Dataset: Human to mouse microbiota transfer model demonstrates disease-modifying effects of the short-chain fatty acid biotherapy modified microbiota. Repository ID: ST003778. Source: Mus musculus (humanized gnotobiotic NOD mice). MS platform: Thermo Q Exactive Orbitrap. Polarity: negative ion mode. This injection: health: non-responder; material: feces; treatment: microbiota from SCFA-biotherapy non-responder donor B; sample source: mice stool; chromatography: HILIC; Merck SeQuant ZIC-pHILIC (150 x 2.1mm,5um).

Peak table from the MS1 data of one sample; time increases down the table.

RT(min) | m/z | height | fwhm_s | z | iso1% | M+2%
5.22 | 220.0958 | 5.0e5 | 14 | - | - | -
5.22 | 195.5876 | 4.7e5 | 15 | - | - | -
5.22 | 347.0767 | 4.4e5 | 7 | - | - | -
5.22 | 300.1552 | 4.3e5 | 9 | - | - | -
5.22 | 233.1028 | 4.3e5 | 15 | - | - | -
5.22 | 409.2592 | 4.0e5 | 18 | - | - | -
5.22 | 349.1629 | 3.9e5 | 10 | - | - | -
5.22 | 315.0716 | 3.9e5 | 7 | - | - | -
5.22 | 130.0871 | 3.5e5 | 5 | - | - | -
5.23 | 639.1559 | 2.2e6 | 43 | - | - | -
5.23 | 440.1491 | 1.1e6 | 23 | - | - | -
5.23 | 381.2276 | 9.4e5 | 35 | - | - | -
5.23 | 254.1029 | 8.6e5 | 25 | - | - | -
5.23 | 298.1408 | 7.8e5 | 6 | - | - | -
5.23 | 342.1668 | 6.9e5 | 10 | - | - | -
5.23 | 263.0585 | 6.5e5 | 19 | - | - | -
5.23 | 287.0564 | 6.4e5 | 8 | - | - | -
5.23 | 436.2083 | 6.3e5 | 22 | - | - | -
5.23 | 225.0767 | 6.3e5 | 61 | - | - | -
5.23 | 308.1138 | 5.4e5 | 29 | - | - | -
5.23 | 297.1312 | 5.4e5 | 11 | - | - | -
5.23 | 324.1084 | 5.3e5 | 41 | - | - | -
5.23 | 343.1514 | 5.1e5 | 16 | - | - | -
5.23 | 247.5987 | 4.9e5 | 8 | - | - | -
5.23 | 279.1229 | 4.8e5 | 25 | - | - | -
5.23 | 359.1245 | 4.8e5 | 5 | - | - | -
5.23 | 215.1290 | 4.7e5 | 43 | - | - | -
5.23 | 284.1126 | 4.6e5 | 16 | - | - | -
5.23 | 303.1804 | 4.4e5 | 24 | - | - | -
5.23 | 475.3718 | 4.1e5 | 32 | - | - | -
5.25 | 115.0763 | 2.3e6 | 11 | - | - | -
5.25 | 381.1930 | 1.2e6 | 12 | - | - | -
5.25 | 353.1722 | 8.5e5 | 24 | - | - | -
5.25 | 217.6007 | 8.1e5 | 20 | - | - | -
5.25 | 293.0674 | 7.2e5 | 22 | - | - | -
5.25 | 310.1419 | 6.4e5 | 10 | - | - | -
5.25 | 210.0768 | 6.2e5 | 18 | - | - | -
5.25 | 186.0625 | 5.9e5 | 11 | - | - | -
5.25 | 252.0874 | 5.6e5 | 36 | - | - | -
5.25 | 247.1111 | 5.5e5 | 5 | - | - | -
5.25 | 267.0872 | 5.0e5 | 28 | - | - | -
5.25 | 387.1773 | 4.3e5 | 13 | - | - | -
5.25 | 292.0826 | 4.2e5 | 7 | - | - | -
5.25 | 297.0607 | 4.1e5 | 24 | - | - | -
5.25 | 249.0968 | 3.5e5 | 8 | - | - | -
5.25 | 269.0813 | 3.5e5 | 5 | - | - | -
5.26 | 259.1299 | 1.4e6 | 35 | - | - | -
5.26 | 304.0688 | 1.4e6 | 29 | 2 | 45 | -
5.26 | 229.1190 | 9.6e5 | 41 | - | - | -
5.26 | 253.0714 | 9.4e5 | 77 | - | - | -
5.26 | 329.0665 | 8.3e5 | 25 | - | - | -
5.26 | 297.0975 | 4.9e5 | 32 | - | - | -
5.26 | 202.5954 | 4.6e5 | 10 | - | - | -
5.26 | 337.1404 | 4.6e5 | 14 | - | - | -
5.26 | 348.1085 | 4.6e5 | 19 | - | - | -
5.26 | 230.1396 | 4.5e5 | 15 | - | - | -
5.26 | 242.1867 | 4.2e5 | 5 | - | - | -
5.26 | 361.1612 | 3.9e5 | 32 | - | - | -
5.26 | 237.0773 | 3.7e5 | 42 | - | - | -
5.26 | 213.1133 | 3.6e5 | 10 | - | - | -
5.28 | 549.2363 | 9.9e5 | 15 | - | - | -
5.28 | 241.1192 | 9.9e5 | 26 | - | - | -
5.28 | 224.0926 | 8.9e5 | 31 | - | - | -
5.28 | 407.1482 | 5.3e5 | 28 | - | - | -
5.28 | 382.1959 | 5.2e5 | 11 | - | - | -
5.28 | 273.1458 | 5.0e5 | 17 | - | - | -
5.28 | 312.1571 | 4.9e5 | 26 | - | - | -
5.28 | 219.5710 | 4.6e5 | 16 | - | - | -
5.28 | 202.1083 | 4.6e5 | 25 | - | - | -
5.28 | 255.0872 | 3.8e5 | 24 | - | - | -
5.28 | 377.0882 | 3.7e5 | 34 | - | - | -
5.28 | 332.1139 | 2.9e5 | 6 | - | - | -
5.29 | 257.0670 | 1.1e6 | 19 | - | - | -
5.29 | 400.1950 | 1.0e6 | 28 | - | - | -
5.29 | 267.0508 | 9.5e5 | 54 | - | - | -
5.29 | 281.0668 | 8.0e5 | 16 | - | - | -
5.29 | 241.0716 | 6.7e5 | 62 | - | - | -
5.29 | 250.0721 | 6.1e5 | 52 | - | - | -
5.29 | 520.2498 | 6.1e5 | 13 | - | - | -
5.29 | 228.0876 | 5.5e5 | 39 | - | - | -
5.29 | 348.1613 | 4.9e5 | 17 | - | - | -
5.29 | 306.0979 | 4.6e5 | 15 | - | - | -
5.29 | 172.0979 | 4.5e5 | 23 | - | - | -
5.29 | 229.1082 | 4.4e5 | 28 | - | - | -
5.29 | 286.1406 | 4.3e5 | 25 | - | - | -
5.29 | 365.1956 | 4.2e5 | 17 | - | - | -
5.29 | 301.0737 | 4.0e5 | 15 | - | - | -
5.29 | 155.0713 | 3.8e5 | 15 | - | - | -
5.31 | 395.0979 | 1.2e6 | 79 | - | - | -
5.31 | 256.0648 | 1.1e6 | 17 | - | - | -
5.31 | 195.0298 | 7.2e5 | 23 | - | - | -
5.31 | 299.0561 | 5.6e5 | 32 | - | - | -
5.31 | 554.1398 | 5.5e5 | 27 | - | - | -
5.31 | 322.0930 | 5.3e5 | 24 | - | - | -
5.31 | 336.1087 | 5.1e5 | 26 | - | - | -
5.31 | 379.1025 | 4.3e5 | 16 | - | - | -
5.31 | 181.0505 | 4.1e5 | 62 | - | - | -
5.31 | 322.1288 | 3.5e5 | 10 | - | - | -
5.31 | 138.0559 | 3.5e5 | 35 | - | - | -
5.31 | 281.1144 | 3.1e5 | 16 | - | - | -
